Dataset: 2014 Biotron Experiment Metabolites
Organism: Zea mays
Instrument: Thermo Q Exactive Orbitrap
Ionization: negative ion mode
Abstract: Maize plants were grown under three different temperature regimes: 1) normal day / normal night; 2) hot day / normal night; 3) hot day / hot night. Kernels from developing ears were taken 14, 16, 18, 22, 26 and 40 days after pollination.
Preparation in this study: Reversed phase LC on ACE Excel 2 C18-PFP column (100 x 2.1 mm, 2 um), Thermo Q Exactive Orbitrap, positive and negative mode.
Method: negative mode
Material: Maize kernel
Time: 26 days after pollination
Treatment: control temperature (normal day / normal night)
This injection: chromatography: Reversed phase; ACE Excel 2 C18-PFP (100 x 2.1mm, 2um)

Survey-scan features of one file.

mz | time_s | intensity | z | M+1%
313.1126 | 47 | 2.1e5 | - | -
261.0264 | 47 | 2.1e5 | - | -
400.9530 | 47 | 1.9e5 | - | -
339.0689 | 47 | 1.9e5 | - | -
357.1514 | 47 | 1.8e5 | - | -
302.0752 | 47 | 1.7e5 | - | -
241.0114 | 47 | 1.3e5 | - | -
253.9833 | 47 | 1.3e5 | - | -
348.9814 | 47 | 1.2e5 | - | -
337.0542 | 47 | 1.2e5 | - | -
399.0068 | 47 | 1.1e5 | - | -
211.0012 | 47 | 7.0e4 | - | -
91.0047 | 47 | 6.2e4 | - | -
360.9939 | 47 | 5.7e4 | - | -
232.8928 | 48 | 3.5e5 | - | -
414.9818 | 48 | 3.2e5 | - | -
177.0402 | 48 | 3.1e5 | - | -
280.0350 | 48 | 2.9e5 | - | -
273.0126 | 48 | 2.1e5 | - | -
168.0429 | 48 | 2.0e5 | - | -
317.0547 | 48 | 1.5e5 | - | -
359.0830 | 48 | 1.5e5 | - | -
338.0367 | 48 | 1.1e5 | - | -
415.1260 | 48 | 1.1e5 | - | -
341.0963 | 48 | 5.1e4 | - | -
384.1193 | 48 | 4.1e5 | - | -
429.1412 | 48 | 3.4e5 | - | -
421.0744 | 48 | 3.3e5 | - | -
176.0562 | 48 | 2.7e5 | - | -
318.1300 | 48 | 2.4e5 | - | -
207.0678 | 48 | 2.3e5 | - | -
401.1465 | 48 | 1.8e5 | - | -
178.0481 | 48 | 1.6e5 | - | -
168.9808 | 48 | 1.5e5 | - | -
152.9958 | 48 | 1.4e5 | - | -
412.9655 | 48 | 1.2e5 | - | -
301.1036 | 48 | 6.2e4 | - | -
116.0353 | 48 | 5.3e4 | - | -
206.0717 | 48 | 4.5e4 | - | -
123.0200 | 48 | 3.4e4 | - | -
319.9339 | 48 | 3.6e5 | - | -
368.0258 | 48 | 3.0e5 | - | -
303.9600 | 48 | 2.7e5 | - | -
444.0317 | 48 | 2.6e5 | - | -
356.1195 | 48 | 1.6e5 | - | -
413.1102 | 48 | 1.6e5 | - | -
452.9704 | 48 | 1.3e5 | - | -
284.0284 | 48 | 1.3e5 | - | -
103.0397 | 48 | 6.8e4 | - | -
398.1351 | 48 | 6.3e4 | - | -
98.9555 | 48 | 6.2e4 | - | -
416.1410 | 48 | 4.1e5 | 1 | 35
314.0966 | 48 | 3.8e5 | - | -
379.9549 | 48 | 3.6e5 | - | -
197.0663 | 48 | 3.3e5 | - | -
221.9753 | 48 | 2.6e5 | - | -
399.1312 | 48 | 2.3e5 | - | -
401.9373 | 48 | 2.1e5 | - | -
124.9914 | 48 | 2.0e5 | - | -
488.9690 | 48 | 1.9e5 | - | -
250.0931 | 48 | 1.8e5 | - | -
167.0559 | 48 | 1.5e5 | - | -
247.0478 | 48 | 1.4e5 | - | -
363.9810 | 48 | 1.4e5 | - | -
144.0301 | 48 | 1.1e5 | - | -
397.1148 | 48 | 1.1e5 | - | -
162.9822 | 48 | 1.1e5 | - | -
319.9249 | 48 | 9.4e4 | - | -
332.0674 | 48 | 7.9e4 | - | -
151.0610 | 49 | 4.2e5 | - | -
239.0773 | 49 | 3.8e5 | - | -
352.0927 | 49 | 3.4e5 | - | -
276.0402 | 49 | 2.5e5 | - | -
386.1300 | 49 | 1.9e5 | - | -
205.0521 | 49 | 1.5e5 | - | -
427.1254 | 49 | 1.4e5 | - | -
406.9655 | 49 | 1.4e5 | - | -
231.0101 | 49 | 1.3e5 | - | -
95.0133 | 49 | 1.2e5 | - | -
301.0646 | 49 | 3.7e5 | - | -
545.0075 | 49 | 3.0e5 | - | -
125.0245 | 49 | 2.3e5 | - | -
451.0130 | 49 | 2.2e5 | - | -
89.9908 | 49 | 2.1e5 | - | -
388.1458 | 49 | 1.5e5 | - | -
423.0908 | 49 | 1.3e5 | - | -
337.0632 | 49 | 1.3e5 | - | -
199.0012 | 49 | 1.3e5 | - | -
358.1345 | 49 | 1.3e5 | - | -
352.0523 | 49 | 1.2e5 | - | -
375.0181 | 49 | 9.8e4 | - | -
529.0342 | 49 | 5.8e4 | - | -
406.0751 | 49 | 5.5e4 | - | -
594.0844 | 49 | 3.6e5 | - | -
100.0036 | 49 | 3.4e5 | - | -
184.0015 | 49 | 3.2e5 | - | -
204.0040 | 49 | 2.8e5 | - | -
302.1006 | 49 | 2.1e5 | - | -
681.1160 | 49 | 1.9e5 | - | -
390.9923 | 49 | 1.6e5 | - | -
345.1030 | 49 | 1.5e5 | - | -
90.9918 | 49 | 1.2e5 | - | -
73.0287 | 49 | 1.1e5 | - | -
287.9863 | 49 | 1.1e5 | - | -
171.0411 | 49 | 1.1e5 | - | -
374.0928 | 49 | 1.0e5 | - | -
271.0488 | 49 | 9.3e4 | - | -
616.0643 | 49 | 7.4e4 | - | -
303.9515 | 49 | 5.7e4 | - | -
133.0143 | 50 | 3.6e5 | - | -
323.0787 | 50 | 3.2e5 | - | -
433.1191 | 50 | 2.7e5 | - | -
258.0230 | 50 | 2.3e5 | - | -
476.1612 | 50 | 1.7e5 | - | -
307.1146 | 50 | 1.7e5 | - | -
85.0289 | 50 | 1.4e5 | - | -
118.9985 | 50 | 1.3e5 | - | -
189.0515 | 50 | 1.2e5 | - | -
277.9913 | 50 | 7.4e4 | - | -
441.1022 | 50 | 4.1e5 | - | -
168.0275 | 50 | 3.5e5 | - | -
268.0859 | 50 | 3.1e5 | - | -
493.0366 | 50 | 2.8e5 | - | -
272.0648 | 50 | 2.7e5 | - | -
486.1941 | 50 | 2.3e5 | - | -
256.0592 | 50 | 2.2e5 | - | -
117.0193 | 50 | 2.1e5 | - | -
580.0673 | 50 | 1.7e5 | - | -
528.1333 | 50 | 1.5e5 | - | -
632.0389 | 50 | 1.3e5 | - | -
214.0205 | 50 | 1.3e5 | - | -
354.1519 | 50 | 1.3e5 | - | -
381.0975 | 50 | 1.2e5 | - | -
185.0218 | 50 | 1.2e5 | - | -
280.1037 | 50 | 1.2e5 | - | -
356.1675 | 50 | 1.2e5 | - | -
236.0152 | 50 | 1.1e5 | - | -
120.0383 | 50 | 1.1e5 | - | -
110.0245 | 50 | 1.0e5 | - | -
132.8677 | 50 | 9.8e4 | - | -
277.1037 | 50 | 9.5e4 | - | -
564.0929 | 50 | 9.2e4 | - | -
93.0075 | 50 | 7.4e4 | - | -
131.0825 | 50 | 3.8e5 | - | -
315.0923 | 50 | 2.6e5 | - | -
425.0914 | 50 | 2.1e5 | - | -
92.0066 | 50 | 1.9e5 | - | -
317.1085 | 50 | 1.7e5 | - | -
162.0769 | 50 | 1.5e5 | - | -
164.0386 | 50 | 1.5e5 | - | -
110.9697 | 50 | 1.3e5 | - | -
229.9980 | 50 | 1.3e5 | - | -
172.9490 | 50 | 1.3e5 | - | -
116.9284 | 50 | 1.1e5 | - | -
238.8916 | 50 | 1.1e5 | - | -
489.1933 | 50 | 9.9e4 | - | -
477.0623 | 50 | 9.7e4 | - | -
443.1513 | 50 | 9.0e4 | - | -
232.0050 | 50 | 7.9e4 | - | -
309.0225 | 50 | 6.7e4 | - | -
174.9558 | 51 | 3.8e5 | - | -
295.0642 | 51 | 3.7e5 | - | -
213.0169 | 51 | 3.4e5 | - | -
83.0245 | 51 | 1.7e5 | - | -
349.0898 | 51 | 1.4e5 | - | -
339.1098 | 51 | 1.4e5 | - | -
208.0542 | 51 | 1.3e5 | - | -
430.1570 | 51 | 1.2e5 | - | -
120.0124 | 51 | 1.2e5 | - | -
144.0667 | 51 | 1.2e5 | - | -
337.0940 | 51 | 9.0e4 | - | -
163.0248 | 51 | 8.8e4 | - | -
282.0650 | 51 | 8.3e4 | - | -
129.9627 | 51 | 7.6e4 | - | -
158.0457 | 51 | 7.5e4 | - | -
129.0194 | 51 | 4.1e5 | - | -
329.1083 | 51 | 3.3e5 | - | -
266.0878 | 51 | 1.6e5 | - | -
289.1149 | 51 | 1.4e5 | - | -
180.9732 | 51 | 1.3e5 | - | -
260.0885 | 51 | 1.1e5 | - | -
220.0825 | 51 | 9.1e4 | - | -
96.0087 | 51 | 4.5e4 | - | -
75.0080 | 51 | 3.0e5 | - | -
313.1138 | 51 | 2.7e5 | - | -
535.0364 | 51 | 2.7e5 | - | -
308.0983 | 51 | 2.6e5 | - | -
402.0098 | 51 | 1.5e5 | - | -
355.0882 | 52 | 4.1e5 | - | -
509.0905 | 52 | 3.6e5 | - | -
579.1776 | 52 | 3.4e5 | - | -
563.1466 | 52 | 2.6e5 | - | -
537.1664 | 52 | 2.6e5 | - | -
203.0198 | 52 | 2.2e5 | - | -
620.2034 | 52 | 2.0e5 | - | -
518.1732 | 52 | 2.0e5 | - | -
159.0298 | 52 | 1.7e5 | - | -
555.1323 | 52 | 1.6e5 | - | -
474.1816 | 52 | 3.9e5 | - | -
725.6810 | 52 | 3.5e5 | - | -
415.1104 | 52 | 3.0e5 | - | -
697.2027 | 52 | 2.4e5 | - | -
602.1419 | 52 | 2.3e5 | - | -
885.2257 | 52 | 1.7e5 | - | -
896.7401 | 52 | 1.3e5 | - | -
780.1891 | 52 | 1.3e5 | - | -
205.0464 | 52 | 1.1e5 | - | -
145.0581 | 52 | 4.1e4 | - | -
522.1485 | 52 | 4.1e5 | - | -
388.0969 | 52 | 3.6e5 | - | -
387.9051 | 52 | 3.0e5 | - | -
816.2705 | 52 | 2.9e5 | - | -
503.1614 | 52 | 2.7e5 | - | -
386.3191 | 52 | 2.2e5 | - | -
575.2309 | 52 | 2.2e5 | - | -
236.0773 | 52 | 2.0e5 | - | -
845.2777 | 52 | 1.8e5 | - | -
322.0439 | 52 | 1.3e5 | - | -
727.1881 | 52 | 1.3e5 | - | -
885.7301 | 52 | 7.9e4 | - | -
327.0934 | 52 | 7.4e4 | - | -
341.7621 | 52 | 6.0e4 | - | -
732.2080 | 53 | 4.0e5 | 2 | 69
861.2717 | 53 | 3.6e5 | - | -
664.1610 | 53 | 3.3e5 | - | -
501.1948 | 53 | 3.2e5 | - | -
966.2506 | 53 | 3.1e5 | 2 | 62
806.7062 | 53 | 3.1e5 | 1 | 21
515.2093 | 53 | 1.9e5 | - | -
203.1035 | 53 | 1.8e5 | - | -
233.1140 | 53 | 1.6e5 | - | -
177.0338 | 53 | 1.5e5 | - | -
822.2228 | 53 | 1.4e5 | - | -
619.2196 | 53 | 1.2e5 | - | -
90.7566 | 53 | 8.0e4 | - | -
151.0069 | 53 | 7.2e4 | - | -
714.1680 | 53 | 3.8e5 | 2 | 52
274.1045 | 53 | 3.6e5 | - | -
603.1174 | 53 | 2.7e5 | - | -
903.2688 | 53 | 2.4e5 | 2 | 90
403.9970 | 53 | 1.6e5 | - | -
528.1674 | 53 | 1.4e5 | - | -
165.0765 | 53 | 1.4e5 | - | -
897.2421 | 53 | 1.3e5 | - | -
71.0111 | 53 | 1.1e5 | - | -
525.1627 | 53 | 5.3e4 | - | -
486.1455 | 53 | 3.2e5 | - | -
513.1223 | 53 | 2.5e5 | - | -
509.1282 | 53 | 2.2e5 | - | -
128.0102 | 53 | 1.9e5 | - | -
588.0736 | 53 | 3.8e5 | - | -
445.1187 | 53 | 2.9e5 | - | -
540.1331 | 53 | 2.3e5 | - | -
371.1187 | 53 | 2.0e5 | - | -
418.1123 | 53 | 1.9e5 | - | -
724.2515 | 53 | 1.3e5 | - | -
161.0646 | 53 | 1.3e5 | - | -
727.1415 | 53 | 1.2e5 | - | -
606.1881 | 53 | 1.1e5 | - | -
651.1635 | 53 | 1.1e5 | 2 | 60
222.0439 | 53 | 5.4e4 | - | -
767.1866 | 54 | 4.2e5 | 1 | 31
688.1726 | 54 | 4.0e5 | 1 | 30
461.1515 | 54 | 4.0e5 | 1 | 21
797.2174 | 54 | 2.1e5 | 1 | 44
829.2926 | 54 | 1.8e5 | - | -
412.1454 | 54 | 1.7e5 | - | -
943.2524 | 54 | 1.2e5 | - | -
115.0146 | 54 | 9.1e4 | - | -
425.1413 | 54 | 8.9e4 | - | -
159.0774 | 54 | 8.5e4 | - | -
526.1183 | 54 | 3.2e5 | - | -
527.1014 | 54 | 2.1e5 | - | -
517.0709 | 54 | 2.0e5 | 1 | 16
868.2327 | 54 | 1.7e5 | - | -
411.1260 | 54 | 1.4e5 | - | -
703.0999 | 54 | 1.3e5 | - | -
194.0748 | 54 | 5.3e4 | - | -
144.9917 | 54 | 4.4e4 | - | -
461.0475 | 54 | 3.7e5 | 1 | 22
539.0633 | 54 | 3.3e5 | 1 | 20
425.0706 | 54 | 2.6e5 | 1 | 16
173.0089 | 54 | 2.1e5 | - | -
98.0243 | 54 | 1.8e5 | - | -
555.0369 | 54 | 1.5e5 | - | -
687.1259 | 54 | 1.4e5 | - | -
205.0352 | 54 | 1.1e5 | - | -
123.0087 | 54 | 1.1e5 | - | -
441.0731 | 54 | 8.9e4 | - | -
431.0794 | 54 | 8.8e4 | - | -
241.0928 | 54 | 8.8e4 | - | -
442.0167 | 54 | 7.6e4 | - | -
215.9913 | 54 | 7.4e4 | - | -
96.0087 | 54 | 7.0e4 | - | -
127.0401 | 54 | 6.2e4 | - | -
183.0757 | 55 | 2.2e5 | - | -
512.1022 | 55 | 1.5e5 | - | -
285.0822 | 55 | 1.3e5 | - | -
287.0984 | 55 | 1.3e5 | - | -
819.1557 | 55 | 1.2e5 | - | -
421.0059 | 55 | 1.2e5 | - | -
112.0151 | 55 | 1.1e5 | - | -
299.0982 | 55 | 1.1e5 | - | -
151.0610 | 55 | 1.0e5 | - | -
594.1049 | 55 | 9.9e4 | - | -
142.9984 | 55 | 9.4e4 | - | -
190.9281 | 55 | 8.9e4 | - | -
450.1285 | 55 | 8.3e4 | - | -
854.2182 | 55 | 7.5e4 | - | -
80.9742 | 55 | 7.4e4 | - | -
112.0402 | 55 | 7.1e4 | - | -
173.0930 | 55 | 6.2e4 | - | -
529.1881 | 55 | 5.9e4 | - | -
787.1869 | 55 | 5.8e4 | - | -
284.0987 | 55 | 1.2e5 | - | -
197.0665 | 55 | 6.7e4 | - | -
229.0815 | 55 | 6.3e4 | - | -
130.9577 | 55 | 5.6e4 | - | -
74.0240 | 55 | 5.1e4 | - | -
482.1281 | 55 | 4.9e4 | - | -
298.1144 | 55 | 1.6e5 | - | -
300.1298 | 55 | 1.4e5 | - | -
229.0229 | 55 | 1.4e5 | - | -
180.9309 | 55 | 1.3e5 | - | -
347.0746 | 55 | 1.1e5 | - | -
114.0196 | 55 | 1.1e5 | - | -
230.0067 | 55 | 1.0e5 | - | -
219.0144 | 55 | 1.0e5 | - | -
257.0878 | 55 | 8.7e4 | - | -
255.0720 | 55 | 8.7e4 | - | -
391.0158 | 55 | 8.0e4 | - | -
869.2369 | 55 | 6.0e4 | - | -
157.0365 | 55 | 6.0e4 | - | -
327.1406 | 56 | 3.0e5 | 1 | 9
269.0879 | 56 | 2.6e5 | - | -
537.1485 | 56 | 2.2e5 | - | -
180.9732 | 56 | 2.0e5 | - | -
371.1370 | 56 | 1.2e5 | - | -
426.1249 | 56 | 8.2e4 | - | -
228.0641 | 56 | 6.6e4 | - | -
196.9468 | 56 | 4.9e4 | - | -
531.1723 | 56 | 4.9e4 | - | -
457.1056 | 56 | 2.3e5 | - | -
286.1146 | 56 | 1.3e5 | - | -
387.3103 | 56 | 8.6e4 | - | -
126.0196 | 56 | 8.3e4 | - | -
575.0186 | 56 | 7.5e4 | - | -
320.1177 | 56 | 7.5e4 | - | -
251.9888 | 56 | 6.8e4 | - | -
247.0433 | 56 | 5.3e4 | - | -
98.9555 | 56 | 5.0e4 | - | -
131.0462 | 56 | 4.1e5 | - | -
445.0727 | 56 | 3.5e5 | 1 | 17
295.0647 | 56 | 3.5e5 | - | -
293.0491 | 56 | 2.7e5 | - | -
200.0175 | 56 | 2.5e5 | - | -
325.1250 | 56 | 2.4e5 | - | -
214.0330 | 56 | 2.4e5 | - | -
277.0326 | 56 | 2.0e5 | - | -
144.0302 | 56 | 1.8e5 | - | -
447.1540 | 56 | 1.5e5 | - | -
127.0514 | 56 | 1.2e5 | - | -
260.0258 | 56 | 1.1e5 | - | -
496.1778 | 56 | 9.8e4 | - | -
174.0882 | 56 | 8.4e4 | - | -
168.0275 | 56 | 8.0e4 | - | -
115.0400 | 56 | 7.5e4 | - | -
835.1736 | 56 | 6.9e4 | - | -
333.0591 | 56 | 6.6e4 | - | -
154.0621 | 56 | 6.6e4 | - | -
564.1152 | 56 | 5.8e4 | - | -
409.0954 | 57 | 3.8e5 | 1 | 17
555.1652 | 57 | 2.6e5 | 1 | 29
71.0131 | 57 | 2.2e5 | - | -
146.0651 | 57 | 2.1e5 | - | -
369.1206 | 57 | 2.0e5 | - | -
194.9464 | 57 | 1.8e5 | - | -
189.0041 | 57 | 1.4e5 | - | -
459.0452 | 57 | 1.2e5 | - | -
244.0226 | 57 | 1.1e5 | - | -
326.1092 | 57 | 9.8e4 | - | -
367.1045 | 57 | 9.4e4 | - | -
113.9887 | 57 | 8.1e4 | - | -
409.0743 | 57 | 7.2e4 | - | -
338.9886 | 57 | 7.1e4 | - | -
85.0290 | 57 | 5.4e4 | - | -
127.0037 | 57 | 5.3e4 | - | -
279.0482 | 57 | 2.4e5 | - | -
238.8916 | 57 | 2.3e5 | - | -
505.1775 | 57 | 2.1e5 | 1 | 28
496.1277 | 57 | 1.7e5 | - | -
537.0623 | 57 | 1.5e5 | - | -
207.0143 | 57 | 1.2e5 | - | -
164.9474 | 57 | 1.0e5 | - | -
243.0386 | 57 | 1.0e5 | - | -
328.1252 | 57 | 9.6e4 | - | -
173.0455 | 57 | 8.2e4 | - | -
173.1043 | 57 | 7.2e4 | - | -
266.0041 | 57 | 6.6e4 | - | -
281.0877 | 57 | 6.5e4 | - | -
